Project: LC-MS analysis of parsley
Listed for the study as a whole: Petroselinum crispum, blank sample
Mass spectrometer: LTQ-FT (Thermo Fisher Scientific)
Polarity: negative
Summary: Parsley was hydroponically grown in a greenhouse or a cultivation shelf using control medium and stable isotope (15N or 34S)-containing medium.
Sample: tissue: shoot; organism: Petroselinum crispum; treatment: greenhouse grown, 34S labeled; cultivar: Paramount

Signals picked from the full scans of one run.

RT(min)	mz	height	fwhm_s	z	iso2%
42.05	504.1512	8.4e4	21	-	-
42.05	525.2205	5.9e4	21	-	-
42.05	423.1297	5.6e4	25	-	-
42.05	361.1661	4.9e4	16	-	-
42.05	467.2141	3.1e4	16	-	-
42.05	433.1351	2.4e4	26	-	-
42.05	408.1511	2.4e4	29	-	-
42.05	493.0474	1.5e4	21	-	-
42.05	475.2170	1.5e4	45	-	-
42.05	537.2240	1.2e4	84	-	-
42.12	465.2344	1.3e5	20	1	-
42.12	737.3232	9.1e4	16	1	-
42.12	381.1325	4.2e4	20	-	-
42.12	1025.3099	4.2e4	16	1	-
42.12	499.2394	4.1e4	34	-	-
42.12	691.3179	3.9e4	20	-	-
42.12	857.4060	3.3e4	89	-	-
42.12	453.2343	3.2e4	37	-	-
42.12	709.1972	3.2e4	16	-	-
42.12	297.1346	3.0e4	24	-	-
42.12	403.1609	2.0e4	35	-	-
42.12	571.1853	1.9e4	16	-	-
42.12	389.1826	1.8e4	27	-	-
42.12	693.2696	1.1e4	24	-	-
42.12	365.1066	1.0e4	35	-	-
42.19	393.1780	1.3e5	16	1	-
42.19	681.1672	9.9e4	16	1	-
42.19	491.1782	7.2e4	20	1	-
42.19	413.1090	5.0e4	20	-	-
42.19	765.2798	4.7e4	24	-	-
42.19	593.2860	2.9e4	31	-	-
42.19	503.2459	1.3e4	27	-	-
42.25	833.3055	1.3e5	16	1	-
42.25	565.2498	8.4e4	27	1	-
42.25	489.2356	8.0e4	16	-	-
42.25	431.1926	6.9e4	23	-	-
42.25	835.3225	6.8e4	31	1	-
42.25	655.1510	5.9e4	12	-	-
42.25	369.1193	5.8e4	16	1	-
42.25	445.1716	5.7e4	16	-	-
